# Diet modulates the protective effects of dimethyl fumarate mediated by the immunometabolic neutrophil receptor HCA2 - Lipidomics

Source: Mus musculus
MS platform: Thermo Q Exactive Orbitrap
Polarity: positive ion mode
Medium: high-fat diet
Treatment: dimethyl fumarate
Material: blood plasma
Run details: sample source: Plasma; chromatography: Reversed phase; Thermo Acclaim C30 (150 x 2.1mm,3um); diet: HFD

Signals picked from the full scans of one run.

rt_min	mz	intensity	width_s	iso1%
16.02	1153.575	1.6e5	17	71
16.02	858.163	1.5e5	12	-
16.05	904.715	7.3e5	18	59
16.05	1163.606	5.4e5	17	56
16.05	517.461	3.6e5	9	33
16.05	1017.600	2.7e5	19	66
16.05	1231.594	2.6e5	19	63
16.05	1177.621	2.6e5	17	54
16.05	671.523	1.9e5	9	56
16.05	1245.609	1.8e5	17	55
16.10	846.293	4.4e6	8	85
16.10	860.653	2.1e5	12	54
16.13	877.688	6.7e5	25	-
16.15	831.700	2.6e5	10	59
16.18	810.639	2.7e6	12	50
16.18	832.621	8.2e5	12	43
16.18	669.619	5.6e5	20	44
16.18	854.603	4.9e5	12	52
16.18	990.579	1.7e5	12	73
16.21	856.620	2.6e5	13	45
16.21	888.651	2.3e5	11	54
16.21	922.590	2.2e5	11	59
16.21	772.623	1.8e5	14	52
16.24	820.665	9.6e6	11	53
16.24	780.673	2.8e6	11	56
16.24	798.684	2.4e6	11	47
16.24	850.669	1.3e6	19	57
16.24	618.620	1.2e6	11	47
16.24	834.638	1.0e6	12	42
16.24	998.760	2.5e5	19	73
16.24	429.373	2.3e5	12	28
16.24	600.609	2.0e5	11	43
16.24	878.606	1.5e5	14	54
16.27	619.528	7.9e5	12	44
16.27	656.597	6.2e5	10	43
16.27	668.657	5.7e5	10	54
16.27	830.707	5.6e5	10	-
16.27	758.608	4.6e5	12	45
16.27	671.560	4.2e5	12	47
16.27	616.604	2.2e5	10	45
16.31	880.678	6.8e5	15	60
16.33	645.544	1.1e6	10	43
16.33	900.683	4.7e5	22	55
16.33	605.552	2.2e5	10	43
16.33	645.620	1.7e5	15	51
16.36	878.701	3.8e6	21	55
16.36	776.655	1.2e6	22	47
16.36	849.686	1.7e5	21	-
16.38	786.639	3.2e5	13	41
16.41	577.518	2.4e5	11	36
16.44	808.623	1.3e6	12	49
16.44	576.536	1.1e6	12	41
16.44	603.533	6.5e5	12	39
16.44	581.491	5.6e5	9	43
16.44	880.711	4.5e5	22	-
16.44	980.280	4.4e5	10	88
16.44	653.549	3.8e5	12	41
16.44	830.604	3.6e5	12	51
16.44	597.465	3.5e5	12	39
16.44	852.589	2.2e5	12	64
16.44	503.446	1.6e5	12	41
16.47	802.668	5.0e6	21	51
16.47	825.651	3.4e5	30	-
16.47	734.607	2.7e5	12	44
16.47	974.753	1.7e5	10	59
16.50	648.629	4.9e6	10	45
16.50	1318.233	2.5e6	10	96
16.50	836.652	1.1e6	12	33
16.50	612.608	1.0e6	10	53
16.50	686.585	8.9e5	10	51
16.50	858.635	3.0e5	12	44
16.50	1022.758	2.6e5	12	57
16.50	880.618	2.1e5	12	60
16.50	1230.117	2.0e5	9	-
16.50	738.599	1.8e5	8	49
16.50	695.634	1.7e5	12	53
16.50	600.607	1.6e5	10	50
16.55	760.621	2.8e6	13	48
16.55	619.602	9.0e5	13	52
16.55	841.717	8.6e5	12	61
16.55	782.604	7.8e5	13	48
16.55	804.586	5.5e5	13	47
16.55	707.679	3.3e5	10	38
16.55	940.561	2.2e5	10	46
16.55	872.573	2.1e5	10	64
16.55	863.699	1.8e5	14	71
16.55	1008.549	1.8e5	10	-
16.55	706.681	1.7e5	10	-
16.58	749.548	4.9e6	11	53
16.58	744.593	2.1e6	11	54
16.58	727.566	1.9e6	11	58
16.58	856.675	1.1e6	19	61
16.58	1397.171	5.6e5	9	98
16.58	803.700	5.5e5	10	66
16.58	765.522	4.3e5	9	59
16.58	810.682	3.2e5	9	58
16.64	676.620	1.0e6	11	48
16.64	942.653	2.0e5	19	59
16.68	852.683	6.6e6	19	50
16.68	854.696	3.3e6	18	50
16.68	874.665	1.6e6	12	58
16.68	870.693	1.4e6	17	53
16.68	1266.199	1.2e6	7	97
16.68	654.639	9.8e5	12	43
16.68	586.591	8.7e5	11	34
16.68	824.648	7.1e5	27	-
16.68	918.693	6.8e5	15	-
16.68	1000.770	4.7e5	13	73
16.68	784.620	4.2e5	13	62
16.68	655.563	4.0e5	11	-
16.71	604.601	7.4e6	11	42
16.71	1459.284	4.3e6	9	103
16.71	622.612	3.2e6	11	47
16.71	810.637	2.3e6	13	54
16.71	818.662	1.7e6	13	52
16.71	1123.647	5.6e5	15	60
16.71	1491.311	4.7e5	9	-
16.71	1415.495	4.7e5	9	-
16.71	832.617	4.6e5	13	70
16.71	669.616	4.1e5	13	-
16.71	780.549	4.0e5	19	-
16.71	840.643	3.8e5	13	65
16.71	892.676	3.5e5	11	66
16.71	1099.601	3.5e5	17	63
16.71	899.649	2.9e5	13	-
16.71	660.568	2.7e5	9	-
16.71	1483.482	2.5e5	9	-
16.71	1313.593	1.9e5	20	-
16.71	1042.145	1.8e5	9	-
16.71	1260.622	1.8e5	15	-
16.76	1652.371	8.3e6	9	105
16.76	973.655	3.6e6	15	59
16.76	1630.389	2.5e6	9	92
16.76	1041.642	2.3e6	17	65
16.76	838.182	1.9e6	11	19
16.76	1245.025	1.6e6	9	150
16.76	853.652	1.6e6	11	64
16.76	922.657	1.4e6	15	55
16.76	919.685	1.1e6	15	-
16.76	895.638	1.0e6	17	63
16.76	778.606	1.0e6	13	-
16.76	1177.618	9.3e5	19	65
16.76	1720.357	8.9e5	9	105
16.76	1279.019	8.6e5	9	172
16.76	1313.013	7.8e5	9	140
16.76	1055.658	7.1e5	15	46
16.76	872.175	5.7e5	13	29
16.76	797.689	5.6e5	17	-
16.76	1024.769	5.1e5	11	100
16.76	906.170	4.7e5	11	-
16.76	1287.520	4.2e5	9	47
16.76	920.706	4.2e5	18	71
16.76	874.747	4.0e5	15	56
16.76	1274.504	3.9e5	9	81
16.76	939.660	3.7e5	11	107
16.76	974.156	3.7e5	11	-
16.76	1347.008	3.2e5	13	230
16.76	1342.993	3.0e5	9	-
16.76	1449.491	3.0e5	11	-
16.76	1251.152	3.0e5	15	-
16.76	1288.020	2.9e5	9	-
16.76	1381.000	2.8e5	9	159
16.76	1235.038	2.6e5	9	-
16.76	980.617	2.2e5	17	-
16.76	1007.645	2.2e5	13	88
16.76	934.646	2.2e5	17	81
16.76	967.638	2.1e5	13	-
16.76	1110.131	2.0e5	7	-
16.76	836.615	2.0e5	47	-
16.76	804.550	2.0e5	23	-
16.76	926.695	1.9e5	17	-
16.76	963.790	1.7e5	13	-
16.76	833.583	1.5e5	21	-
16.79	828.682	4.0e6	18	58
16.79	629.546	2.8e6	11	48
16.79	844.676	2.5e6	20	63
16.79	1109.630	1.4e6	19	71
16.79	904.713	8.2e5	19	81
16.79	1444.237	7.8e5	9	93
16.79	624.591	7.6e5	9	48
16.79	987.672	7.0e5	15	48
16.79	866.659	7.0e5	14	50
16.79	589.554	6.4e5	11	34
16.79	990.645	5.5e5	15	66
16.79	963.626	4.8e5	19	67
16.79	1058.630	3.9e5	15	52
16.79	1245.603	3.8e5	21	61
16.79	607.564	2.8e5	16	-
16.79	1126.619	2.6e5	19	74
16.79	1167.589	2.2e5	19	66
16.79	1153.843	2.0e5	9	-
16.79	1208.807	1.8e5	21	-
16.79	837.786	1.7e5	11	-
16.79	1075.630	1.6e5	11	-
16.83	1031.612	4.1e5	17	58
16.83	1191.634	4.0e5	19	55
16.83	1194.608	1.9e5	20	75
16.83	1259.620	1.8e5	19	-
16.83	1191.777	1.8e5	22	100
16.83	881.718	1.8e5	35	-
